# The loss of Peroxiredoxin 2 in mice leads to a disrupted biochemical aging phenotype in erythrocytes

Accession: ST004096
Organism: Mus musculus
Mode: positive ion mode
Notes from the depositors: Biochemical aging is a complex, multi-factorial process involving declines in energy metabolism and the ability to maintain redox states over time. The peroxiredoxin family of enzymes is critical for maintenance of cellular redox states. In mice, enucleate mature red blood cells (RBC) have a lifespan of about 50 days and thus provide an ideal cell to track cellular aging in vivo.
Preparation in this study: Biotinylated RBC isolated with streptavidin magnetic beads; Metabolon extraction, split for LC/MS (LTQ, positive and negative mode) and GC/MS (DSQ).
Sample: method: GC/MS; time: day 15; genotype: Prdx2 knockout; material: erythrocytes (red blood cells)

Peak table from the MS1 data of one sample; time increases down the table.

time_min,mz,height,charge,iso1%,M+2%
16.38,310.4,1.5e5,-,-,-
16.38,78.0,1.2e5,-,-,-
16.38,55.1,1.2e5,-,-,-
16.38,57.1,7.7e4,-,-,-
16.38,117.1,7.0e4,-,-,-
16.38,83.1,6.1e4,-,-,-
16.38,85.1,5.8e4,-,-,-
16.38,252.1,7.1e4,-,-,-
16.38,97.0,6.1e4,-,-,-
16.38,194.2,5.7e4,-,-,-
16.39,69.1,9.1e4,-,-,-
16.39,325.7,7.9e4,-,-,-
16.39,253.1,6.6e4,-,-,-
16.39,264.6,6.6e4,-,-,-
16.39,76.1,6.3e4,-,-,-
16.40,429.9,8.2e4,-,-,-
16.40,267.1,1.5e5,-,-,-
16.40,204.8,1.1e5,-,-,-
16.41,309.3,8.0e4,-,-,-
16.41,339.8,6.8e4,-,-,-
16.41,146.2,1.0e5,-,-,-
16.42,415.2,9.6e4,-,-,-
16.42,328.0,7.4e4,-,-,-
16.42,95.6,1.1e5,-,-,-
16.42,279.0,7.8e4,-,-,-
16.43,249.3,6.6e4,-,-,-
16.43,354.6,6.3e4,-,-,-
16.43,72.4,1.9e5,-,-,-
16.43,329.1,6.0e4,-,-,-
16.43,268.1,5.9e4,-,-,-
16.44,283.2,2.3e5,1,19,-
16.44,416.3,6.6e4,-,-,-
16.44,431.1,8.8e4,-,-,-
16.45,265.1,1.6e5,-,-,-
16.45,203.3,9.0e4,-,-,-
16.45,340.3,1.0e5,-,-,-
16.45,135.1,8.8e4,-,-,-
16.45,162.9,8.6e4,1,21,-
16.46,148.1,1.5e5,-,-,-
16.46,222.2,6.8e4,-,-,-
16.47,190.5,1.1e5,-,-,-
16.47,280.4,1.1e5,-,-,-
16.47,279.5,9.0e4,-,-,-
16.47,210.1,7.0e4,-,-,-
16.47,144.8,5.7e4,-,-,-
16.47,59.1,8.0e4,-,-,-
16.47,194.1,6.4e4,-,-,-
16.47,97.3,6.1e4,-,-,-
16.47,266.2,5.9e4,-,-,-
16.48,267.0,1.8e5,-,-,-
16.48,197.2,6.4e4,-,-,-
16.48,71.4,5.7e4,-,-,-
16.49,430.1,8.0e4,-,-,-
16.49,219.1,6.1e4,-,-,-
16.49,325.1,1.6e5,-,-,-
16.49,71.2,7.1e4,-,-,-
16.49,178.9,6.9e4,-,-,-
16.50,220.5,7.0e4,-,-,-
16.50,96.6,6.5e4,-,-,-
16.50,134.3,6.3e4,-,-,-
16.50,145.9,6.0e4,-,-,-
16.51,267.1,1.7e5,-,-,-
16.51,415.1,8.2e4,-,-,-
16.51,97.0,6.0e4,-,-,-
16.52,133.2,2.5e5,-,-,-
16.52,205.5,1.5e5,-,-,-
16.52,117.3,5.8e4,-,-,-
16.52,324.7,9.7e4,-,-,-
16.52,282.9,8.9e4,-,-,-
16.52,326.1,8.8e4,-,-,-
16.52,132.3,1.2e5,-,-,-
16.53,204.2,9.3e4,-,-,-
16.53,131.2,6.9e4,-,-,-
16.53,344.2,6.5e4,-,-,-
16.53,223.2,5.7e4,-,-,-
16.54,340.4,1.2e5,-,-,-
16.54,279.6,7.7e4,-,-,-
16.54,356.2,6.7e4,-,-,-
16.54,190.6,1.3e5,-,-,-
16.54,266.0,9.3e4,-,-,-
16.54,146.0,9.0e4,-,-,-
16.54,268.2,7.4e4,-,-,-
16.54,145.2,7.3e4,-,-,-
16.54,357.3,7.0e4,-,-,-
16.55,355.5,6.2e4,-,-,-
16.55,328.2,6.7e4,-,-,-
16.55,118.8,6.7e4,-,-,-
16.55,179.1,5.7e4,-,-,-
16.56,75.3,1.0e5,-,-,-
16.56,149.1,8.8e4,-,-,-
16.56,339.9,6.6e4,-,-,-
16.57,429.7,7.5e4,-,-,-
16.57,197.3,5.7e4,-,-,-
16.57,125.1,5.7e4,-,-,-
16.58,117.0,7.8e4,-,-,-
16.58,59.1,6.6e4,-,-,-
16.59,326.9,1.3e5,-,-,-
16.59,249.1,1.1e5,-,-,-
16.60,415.1,9.1e4,-,-,-
16.60,58.8,7.8e4,-,-,-
